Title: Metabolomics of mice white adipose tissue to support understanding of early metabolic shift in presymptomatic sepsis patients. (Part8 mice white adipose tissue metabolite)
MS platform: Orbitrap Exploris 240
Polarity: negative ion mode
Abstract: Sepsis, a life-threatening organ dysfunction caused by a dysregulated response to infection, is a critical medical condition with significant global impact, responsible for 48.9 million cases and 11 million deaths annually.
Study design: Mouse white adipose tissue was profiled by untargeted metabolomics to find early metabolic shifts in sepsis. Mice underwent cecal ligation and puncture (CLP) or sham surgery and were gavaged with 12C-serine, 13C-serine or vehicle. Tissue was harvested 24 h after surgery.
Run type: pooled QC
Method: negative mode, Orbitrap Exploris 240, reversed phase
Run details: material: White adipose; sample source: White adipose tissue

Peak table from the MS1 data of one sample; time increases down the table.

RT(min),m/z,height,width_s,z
2.79,116.928,1.8e5,34,-
2.82,255.822,7.2e4,99,-
2.83,203.844,3.0e4,5,-
2.85,287.926,5.5e4,5,-
2.85,297.955,4.0e4,5,-
2.85,289.923,3.9e4,4,-
2.85,307.984,3.4e4,5,-
2.87,178.880,4.1e4,70,-
2.89,322.045,5.8e4,5,-
2.92,133.907,8.0e4,17,-
2.94,157.872,1.9e5,104,-
3.02,210.879,3.6e4,49,-
3.03,238.875,1.1e5,77,-
3.04,245.114,6.8e4,5,-
3.07,455.758,3.1e4,88,-
3.08,187.109,9.6e4,5,-
3.13,159.869,5.8e4,74,-
3.18,134.988,9.1e4,33,-
3.21,265.890,6.8e4,89,-
3.26,453.786,7.4e4,106,1
3.28,116.929,2.0e5,36,-
3.28,252.916,6.8e4,89,-
3.28,303.913,6.8e4,69,-
3.28,173.926,6.2e4,23,-
3.28,220.909,6.0e4,89,-
3.28,157.863,4.3e4,26,-
3.28,240.872,4.1e4,89,-
3.28,85.947,3.9e4,11,-
3.28,146.935,3.6e4,41,-
3.29,484.789,4.2e4,92,-
3.33,242.078,1.2e5,5,1
3.33,387.001,3.3e4,6,-
3.33,376.972,3.2e4,5,-
3.36,297.827,4.0e4,85,-
3.39,293.885,7.2e4,39,-
3.39,173.987,4.8e4,5,-
3.39,230.843,3.5e4,65,-
3.41,171.879,3.2e4,27,-
3.44,169.907,6.2e4,91,-
3.48,129.867,1.2e5,91,-
3.48,133.907,9.0e4,37,-
3.48,155.910,4.2e4,92,-
3.50,163.847,1.7e5,74,-
3.50,161.850,1.6e5,27,-
3.50,209.834,1.3e5,77,-
3.50,189.871,1.2e5,90,-
3.50,123.878,7.7e4,74,-
3.50,226.900,5.6e4,90,-
3.50,242.887,5.4e4,90,-
3.50,283.856,5.1e4,23,-
3.52,275.919,7.8e4,40,-
3.52,117.936,3.1e4,71,-
3.55,173.093,4.6e4,5,-
3.60,323.029,3.2e4,8,-
3.61,151.897,3.1e4,72,-
3.62,145.881,4.9e4,91,-
3.64,100.934,1.1e5,19,-
3.64,309.856,5.1e4,89,-
3.64,227.901,3.2e4,27,-
3.64,161.926,3.1e4,87,-
3.67,511.793,1.4e5,92,-
3.67,223.902,1.1e5,91,-
3.67,656.715,1.1e5,86,-
3.67,352.853,5.9e4,89,-
3.67,611.718,4.4e4,86,-
3.67,455.787,3.6e4,89,-
3.69,134.047,3.8e4,8,-
3.72,554.720,5.3e4,21,-
3.72,556.720,3.6e4,71,-
3.76,165.005,9.5e4,6,-
3.76,166.013,3.3e4,5,-
3.76,302.923,3.1e4,5,-
3.77,264.919,7.0e4,7,-
3.77,266.917,5.6e4,6,-
3.77,312.952,4.3e4,4,-
3.77,430.887,4.1e4,5,-
3.77,281.014,3.8e4,6,-
3.77,335.050,3.7e4,4,-
3.77,244.130,3.4e4,4,-
3.82,276.018,6.0e4,4,-
3.84,275.010,1.1e5,4,-
3.85,231.871,8.0e4,112,-
3.85,346.056,3.1e4,6,-
3.94,116.929,1.7e5,18,-
3.95,199.899,1.7e5,92,-
3.95,153.913,1.3e5,92,-
3.95,133.907,9.2e4,19,-
3.95,248.904,7.6e4,90,-
3.95,498.785,5.0e4,89,1
3.95,466.792,4.2e4,109,-
3.96,123.878,5.9e4,15,-
3.96,205.936,4.7e4,122,-
3.96,295.882,3.1e4,9,-
4.00,343.031,4.8e4,7,-
4.00,256.119,3.9e4,5,-
4.00,302.989,3.4e4,7,-
4.01,349.868,1.2e5,19,1
4.01,606.944,1.2e5,6,1
4.01,399.065,1.1e5,6,-
4.01,403.008,7.2e4,7,-
4.01,284.085,5.5e4,5,-
4.01,302.063,5.4e4,6,-
4.01,300.992,3.6e4,6,-
4.01,314.036,3.3e4,5,-
4.01,442.017,3.2e4,4,-
4.02,353.060,2.0e5,6,-
4.02,370.196,2.0e5,4,1
4.02,448.212,1.5e5,4,1
4.02,378.229,1.3e5,3,-
4.02,231.054,1.3e5,5,-
4.02,475.376,1.2e5,3,1
4.02,283.077,1.1e5,5,-
4.02,265.015,8.4e4,6,-
4.02,424.235,7.9e4,3,-
4.02,267.012,7.2e4,6,-
4.02,702.096,7.1e4,4,1
4.02,397.277,7.1e4,3,-
4.02,189.040,6.9e4,6,-
4.02,268.020,6.1e4,5,-
4.02,344.039,6.1e4,5,-
4.02,299.058,5.9e4,5,-
4.02,589.369,5.7e4,3,-
4.02,233.051,5.5e4,3,-
4.02,397.215,5.4e4,3,-
4.02,398.006,5.1e4,5,-
4.02,146.931,5.0e4,34,-
4.02,87.925,4.9e4,6,-
4.02,326.206,4.9e4,3,-
4.02,484.189,4.4e4,4,-
4.02,327.084,4.3e4,6,-
4.02,383.233,4.2e4,3,-
4.02,289.029,3.4e4,5,-
4.02,329.099,3.4e4,4,-
4.02,335.055,3.2e4,5,-
4.03,520.376,1.2e5,3,-
4.03,277.041,1.2e5,5,-
4.03,266.023,1.1e5,5,-
4.03,432.011,9.4e4,6,-
4.03,493.211,8.8e4,4,-
4.03,354.068,8.6e4,5,-
4.03,298.050,8.1e4,6,-
4.03,335.229,7.8e4,4,-
4.03,240.076,7.4e4,4,-
4.03,103.920,6.3e4,29,-
4.03,369.189,5.3e4,4,-
4.03,230.046,5.0e4,5,-
4.03,416.201,4.9e4,3,-
4.03,157.931,4.8e4,6,-
4.03,303.071,4.8e4,5,-
4.03,185.947,4.7e4,8,-
4.03,140.150,4.6e4,5,-
4.03,474.371,4.5e4,3,-
4.03,377.223,4.4e4,4,-
4.03,527.162,3.9e4,4,-
4.03,213.918,3.9e4,8,-
4.03,447.206,3.7e4,4,-
4.03,548.939,3.7e4,7,-
4.03,316.870,3.6e4,11,-
4.03,434.012,3.5e4,7,-
4.03,393.202,3.5e4,3,-
4.03,258.085,3.4e4,5,-
4.03,293.082,3.2e4,5,-
4.03,293.092,3.2e4,4,-
4.03,89.941,3.1e4,7,-
4.03,274.057,3.1e4,3,-
4.03,579.942,3.0e4,8,-
4.03,187.109,3.0e4,5,-
4.04,378.212,1.0e5,3,-
4.04,274.038,6.5e4,5,-
4.04,424.217,6.3e4,3,-
4.04,166.051,5.6e4,11,-
4.04,242.091,4.6e4,5,-
4.04,577.942,3.5e4,7,-
4.04,443.004,3.2e4,5,-
4.06,98.907,6.4e4,29,-
4.06,330.072,3.8e4,5,-
4.06,283.060,3.7e4,4,-
4.07,153.900,8.7e4,8,-
4.07,197.890,7.2e4,11,-
4.07,92.920,7.0e4,8,-
4.07,155.897,3.5e4,8,-
4.07,352.054,3.5e4,6,-
4.07,298.835,3.2e4,27,-
4.09,141.912,5.3e4,119,-
4.12,187.873,1.1e5,12,-
4.12,213.873,7.2e4,12,-
4.12,189.871,7.1e4,12,-
4.12,242.887,5.0e4,8,-
4.12,143.884,4.6e4,7,-
4.12,136.902,4.1e4,14,-
4.12,155.910,3.8e4,12,-
4.12,165.844,3.6e4,11,-
4.12,145.881,3.5e4,12,-
4.12,461.795,3.5e4,12,-
4.12,210.879,3.3e4,5,-
4.13,163.941,1.9e5,126,-
4.13,116.929,1.8e5,13,-
4.13,123.902,1.5e5,100,-
4.13,199.899,1.4e5,12,-
4.13,153.913,1.1e5,12,-
